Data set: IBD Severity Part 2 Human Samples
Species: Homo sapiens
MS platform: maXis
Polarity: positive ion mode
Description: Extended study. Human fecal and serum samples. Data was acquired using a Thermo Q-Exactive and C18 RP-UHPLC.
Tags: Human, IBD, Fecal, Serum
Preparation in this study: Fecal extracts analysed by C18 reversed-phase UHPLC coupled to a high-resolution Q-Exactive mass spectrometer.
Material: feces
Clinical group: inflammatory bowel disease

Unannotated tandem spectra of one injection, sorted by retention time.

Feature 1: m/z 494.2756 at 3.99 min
m/z (Th)  INTENSITY
89.0596   20
120.0787  9
133.0875  15
144.0750  9
166.0904  5
221.1467  8
491.2554  38
491.7616  41
492.2593  5
494.2695  1000

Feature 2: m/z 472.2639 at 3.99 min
m/z (Th)  INTENSITY
70.0651   119
73.0296   100
80.0538   131
89.0596   833
102.0659  288
111.0725  101
124.0783  139
133.0857  1000
146.0925  156
155.0981  230
175.0945  72
177.1111  299
180.1101  82
229.1563  297
443.8130  81
469.2446  399
469.3212  72
470.2570  89

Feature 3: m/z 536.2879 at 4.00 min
m/z (Th)  INTENSITY
84.0805   60
104.0543  197
120.0782  63
121.0894  50
132.0820  164
201.1292  57
202.1301  59
203.1198  51
206.0974  161
230.1479  55
233.1601  83
248.1597  72
251.1222  1000
252.1226  330
253.1258  98
279.1174  476
280.1179  92
348.1853  63
428.2485  180
446.2657  498
447.2700  102
452.2275  49

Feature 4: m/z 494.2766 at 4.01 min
m/z (Th)  INTENSITY
86.0964   143
102.0551  130
129.1007  129
133.0578  99
133.0855  195
134.0891  112
144.0779  340
166.0955  125
491.2584  1000
491.7606  764
492.2659  307

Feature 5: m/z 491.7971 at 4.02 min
m/z (Th)  INTENSITY
72.0801   147
84.0785   131
89.0612   131
118.0832  112
129.1025  158
130.0643  86
133.0815  115
159.1114  236
173.1293  1000
177.1078  84
201.1238  90
205.1173  262
226.1135  75
227.1793  84
244.1338  99
277.1493  84
288.9213  109
303.2078  80
350.2474  69
388.2118  88
422.8523  69
481.2695  92
490.2379  81

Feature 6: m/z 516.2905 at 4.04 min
m/z (Th)  INTENSITY
86.0968   6
136.0745  7
140.1415  6
144.0766  7
166.0882  11
177.1220  6
188.1061  7
204.0770  5
210.1153  9
232.1386  6
315.0472  5
394.7911  5
407.2792  5
428.0014  5
460.0012  5
468.5253  6
505.2906  8
513.2714  42
513.7808  24
514.2572  6
514.2965  9
516.2841  1000

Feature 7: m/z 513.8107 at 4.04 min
m/z (Th)  INTENSITY
89.0595   849
133.0853  930
166.0935  1000
188.1038  474
215.1425  422
376.0250  358
505.2958  405
512.2590  376

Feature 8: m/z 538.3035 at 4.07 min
m/z (Th)  INTENSITY
133.0864  26
144.0781  14
243.1415  15
349.4034  15
408.1802  13
447.9472  14
462.8776  13
535.2834  48
535.7812  21
538.2963  1000

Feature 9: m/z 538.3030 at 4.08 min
m/z (Th)  INTENSITY
187.0767  1000
210.1113  903
368.1489  723
447.3877  759
535.2844  807

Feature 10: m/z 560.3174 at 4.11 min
m/z (Th)  INTENSITY
86.0959   574
120.0807  445
144.0760  311
201.1233  1000
227.1727  675
229.1506  335
235.1545  316
237.1194  349
326.2470  445
332.2132  354
427.2938  397
431.1042  277
451.8373  292
557.2991  478
558.3842  301

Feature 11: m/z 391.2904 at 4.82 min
m/z (Th)  INTENSITY
91.0553   113
93.0687   163
95.0841   179
105.0705  111
107.0844  168
119.0849  251
131.0853  74
133.1006  264
135.1160  172
145.0999  288
147.1164  201
149.0961  86
149.1325  95
157.1017  122
159.1159  237
161.1321  214
167.1063  126
171.1166  69
173.1349  172
185.1311  79
189.1239  71
199.1467  122
201.1623  95
207.1382  113
213.1636  308
215.1797  74
227.1421  95
227.1779  97
239.1779  90
241.1918  113
245.1510  103
259.1747  71
319.2404  181
337.2533  157
355.2620  1000
356.2654  168

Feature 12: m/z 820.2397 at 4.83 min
m/z (Th)  INTENSITY
87.0430   41
131.0663  37
133.0874  70
177.1108  83
355.2642  649
356.2649  274
357.2655  43
371.2266  37
373.2754  1000
374.2792  275
375.2789  70
391.2815  226
392.2924  57
643.9999  44
799.5696  38
817.5773  115

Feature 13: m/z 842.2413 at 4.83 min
m/z (Th)  INTENSITY
73.0660   65
89.0593   40
133.0855  231
155.1026  54
177.1104  82
199.1252  89
221.1385  102
223.1481  45
243.1504  50
271.1203  47
430.2733  43
431.2763  1000
432.2818  262
433.2856  96
449.2794  208
465.2592  43
839.5648  277
840.5574  97

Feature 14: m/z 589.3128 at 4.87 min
m/z (Th)  INTENSITY
73.0278   137
80.0548   156
87.0434   160
89.0595   359
90.0633   61
102.0674  409
124.0813  320
131.0689  83
133.0854  1000
134.0900  91
144.0767  258
146.0896  79
155.0972  211
166.0896  227
175.0938  49
177.1111  427
178.1149  71
188.1059  136
190.1194  84
199.1247  180
210.1163  131
221.1362  102
232.1310  58
279.8251  66
309.1766  43
331.1725  43
406.2114  73
415.1102  44
464.2214  63
465.2303  99
466.2331  310
467.2456  41
530.2458  53
551.3238  61
587.2734  55
589.3104  145

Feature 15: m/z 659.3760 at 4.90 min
m/z (Th)  INTENSITY
80.0536   76
87.0430   176
89.0597   255
102.0668  391
113.0591  77
117.0889  86
124.0800  371
125.0783  55
131.0668  84
133.0851  1000
134.0883  95
144.0782  227
146.0922  225
155.0998  140
166.0922  253
168.1070  124
175.0952  124
177.1120  444
178.1186  89
188.1026  226
193.1112  72
210.1172  150
212.1353  83
221.1394  185
221.7799  52
222.1417  71
232.1273  161
235.7925  99
254.1414  78
275.1400  51
466.2323  54
472.2696  55
502.2461  59
525.2990  97
526.2919  56
656.9849  59

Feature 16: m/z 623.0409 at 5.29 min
m/z (Th)  INTENSITY
248.9808  52
289.9426  42
291.9346  50
329.9532  52
331.9518  96
351.9582  47
373.9669  66
393.9719  144
395.9688  37
413.9753  119
415.9764  105
416.9547  39
455.9863  198
457.9810  58
475.9930  181
477.9892  282
478.9778  52
540.0062  849
541.0100  123
558.0162  363
623.0318  1000

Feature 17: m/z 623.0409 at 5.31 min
m/z (Th)  INTENSITY
290.9297  42
331.9552  94
333.9521  43
351.9630  55
371.9672  44
393.9709  154
413.9796  78
415.9743  66
455.9855  142
457.9889  58
475.9912  171
477.9893  359
478.9906  46
540.0063  1000
541.0106  102
558.0176  268

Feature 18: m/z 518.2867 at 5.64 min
m/z (Th)  INTENSITY
395.2268  258
396.2286  68
397.2052  24
413.2370  674
414.2365  247
415.2498  55
431.2466  930
432.2533  193
435.2345  50
449.2594  710
450.2585  240
451.2639  31
467.2670  1000
468.2738  237
469.2679  22
471.2616  33
486.2770  31
487.7702  28

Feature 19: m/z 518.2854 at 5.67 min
m/z (Th)  INTENSITY
395.2289  381
396.2371  133
396.9098  56
411.2183  52
413.2375  410
414.2437  92
415.2421  66
431.2463  996
432.2513  343
449.2555  779
450.2621  358
467.2690  1000
468.2725  370
469.2694  69

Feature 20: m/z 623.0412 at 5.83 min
m/z (Th)  INTENSITY
331.9538  94
351.9591  80
353.9536  51
373.9632  46
393.9712  180
395.9690  55
413.9796  139
415.9736  191
455.9885  193
457.9850  57
475.9944  215
477.9914  443
478.9871  80
540.0047  1000
541.0107  129
558.0170  326
602.0190  54

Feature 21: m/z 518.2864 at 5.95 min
m/z (Th)  INTENSITY
265.9096  34
299.0338  35
411.2190  120
414.2427  44
429.2323  569
430.2358  137
431.2509  98
432.2464  57
437.2471  48
447.2416  915
448.2454  227
449.2520  137
450.2532  47
465.2531  1000
466.2541  230
467.2708  82
469.2355  35
483.2683  35

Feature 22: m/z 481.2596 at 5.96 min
m/z (Th)  INTENSITY
197.0836  48
249.1089  53
417.2432  201
431.2162  59
435.2464  1000
436.2516  402
437.2551  75
438.2363  70
438.7378  53

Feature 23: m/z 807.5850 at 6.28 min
m/z (Th)  INTENSITY
357.2776  49
358.2834  21
415.2818  1000
416.2851  253
417.2883  36
433.2930  169
434.2960  52
608.4205  16
608.9237  18
807.5733  18

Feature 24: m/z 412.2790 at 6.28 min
m/z (Th)  INTENSITY
95.0871   60
109.1026  112
119.0851  58
135.1177  126
161.1324  135
189.1659  45
195.1383  85
215.1832  45
221.1545  130
235.1732  72
243.2117  55
247.1688  104
275.1977  52
321.2603  51
339.2647  132
357.2773  1000
358.2799  401
403.2643  59

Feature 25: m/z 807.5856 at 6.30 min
m/z (Th)  INTENSITY
357.2817  22
415.2817  1000
416.2833  249
417.2898  42
433.2917  139
434.2975  64
573.2622  11
608.4217  21

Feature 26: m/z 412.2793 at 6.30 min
m/z (Th)  INTENSITY
119.0854  78
137.0943  76
159.1168  80
221.1583  69
261.1801  82
275.2018  104
278.9054  91
322.2550  70
339.2614  104
357.2799  1000
358.2761  179
397.3134  90

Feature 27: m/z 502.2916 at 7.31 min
m/z (Th)  INTENSITY
396.2615  20
397.2415  227
398.2487  91
415.2521  570
416.2578  111
417.2548  45
433.2613  706
434.2639  220
435.2679  50
451.2743  1000
452.2768  276
453.3002  20
470.2827  23

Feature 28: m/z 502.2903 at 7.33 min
m/z (Th)  INTENSITY
123.0410  16
331.6698  16
397.2420  282
398.2412  65
399.2415  24
415.2512  708
416.2561  122
417.2636  30
433.2624  616
434.2656  174
435.2686  22
437.2682  21
451.2160  27
451.2730  1000
452.2757  261
453.2755  46
454.2682  18
456.2970  14
469.2965  19

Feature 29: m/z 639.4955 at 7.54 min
m/z (Th)  INTENSITY
285.9296  44
321.2078  209
339.2194  718
340.2242  225
345.2570  46
357.2308  1000
358.2354  331
375.2400  340
524.2533  52
528.1513  42

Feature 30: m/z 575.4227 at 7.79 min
m/z (Th)  INTENSITY
317.0071  776
438.4972  1000

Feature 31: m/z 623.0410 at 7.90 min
m/z (Th)  INTENSITY
125.9920  60
269.9344  37
331.9551  57
333.9451  55
353.9555  38
373.9617  47
393.9700  103
413.9736  43
415.9734  86
455.9896  114
475.9923  144
477.9899  225
494.0047  39
540.0040  760
541.0055  72
558.0155  198
623.0345  1000

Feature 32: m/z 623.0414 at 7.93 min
m/z (Th)  INTENSITY
289.9449  69
331.9561  74
351.9600  59
373.9619  72
393.9732  198
413.9761  101
415.9748  196
455.9877  202
475.9914  192
477.9882  375
540.0055  1000
541.0071  105
558.0146  394
559.0190  66
602.0160  58

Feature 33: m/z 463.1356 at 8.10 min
m/z (Th)  INTENSITY
73.0452   61
149.0451  52
207.0336  175
223.0633  710
224.0617  58
225.0430  405
226.0440  160
227.0220  67
227.0371  100
266.9970  63
281.0537  272
282.0521  68
283.0302  70
284.0337  61
285.0093  78
297.0854  61
299.0606  1000
300.0646  66
301.0533  55
355.0700  98
357.0595  85

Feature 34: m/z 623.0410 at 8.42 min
m/z (Th)  INTENSITY
289.9462  35
290.9279  40
331.9550  61
333.9522  39
351.9614  45
393.9701  149
413.9734  69
415.9698  77
455.9849  136
457.9816  41
475.9932  133
477.9914  233
478.9923  40
540.0056  764
541.0063  137
558.0165  184
559.0196  53
623.0317  1000

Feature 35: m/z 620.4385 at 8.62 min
m/z (Th)  INTENSITY
125.9942  43
226.9793  26
248.9773  39
269.9355  47
287.9457  40
289.9485  59
292.9250  40
311.9495  43
327.9691  26
329.1490  25
329.9589  26
331.9483  77
332.9417  25
333.9538  43
350.9469  27
351.9634  67
353.9515  55
373.9663  56
393.9677  105
394.9791  33
395.9699  59
413.9713  91
415.9741  109
416.9574  30
434.9709  36
455.9846  163
457.9825  30
475.9948  202
477.9890  475
478.9967  27
496.0059  29
540.0079  1000
541.0051  73
558.0216  349
602.0116  43

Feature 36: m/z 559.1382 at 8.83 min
m/z (Th)  INTENSITY
90.9790   17
223.0644  22
357.0784  14
463.8676  13
559.1321  1000

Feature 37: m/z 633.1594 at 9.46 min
m/z (Th)  INTENSITY
73.0471   375
223.0642  347
225.0725  296
282.0699  269
284.8158  357
285.0098  481
287.0076  444
301.0582  370
356.0670  370
357.0665  1000
358.0660  384
359.0276  398
373.0988  366
431.1017  264

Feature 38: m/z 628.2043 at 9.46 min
m/z (Th)  INTENSITY
73.0462   188
149.0460  92
167.0588  54
207.0301  82
223.0625  556
224.0608  183
225.0445  52
226.0421  86
267.9937  108
268.9893  96
271.1154  52
281.0510  129
282.0461  64
285.0098  273
286.0120  109
297.0808  161
299.0581  395
300.0588  105
355.0732  1000
356.0704  477
357.0654  168
358.0612  122
359.0315  208
371.0966  228
372.1038  161
429.0922  71
445.1166  80
446.1263  53
625.0349  84

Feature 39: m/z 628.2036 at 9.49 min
m/z (Th)  INTENSITY
73.0461   79
223.0619  402
224.0579  64
225.0406  193
267.0006  145
281.0481  361
284.8094  60
285.0100  261
287.0060  80
297.0814  89
299.0623  325
300.0575  108
303.0189  80
341.0129  113
355.0724  1000
356.0670  372
357.0689  277
359.0234  68
360.0367  77
362.0348  83
371.1013  191
372.0972  78
373.0798  86
374.1042  56
429.0926  94

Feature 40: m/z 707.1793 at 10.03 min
m/z (Th)  INTENSITY
80.9462   15
123.0798  14
191.9068  14
216.9246  15
223.0635  17
224.0645  14
285.0064  18
286.0135  15
299.0843  16
300.0634  15
301.0616  16
335.2338  13
342.0182  20
355.0740  25
356.0738  44
357.0656  29
358.0724  19
360.0340  22
361.0251  27
495.2657  15
552.3327  13
707.1689  1000
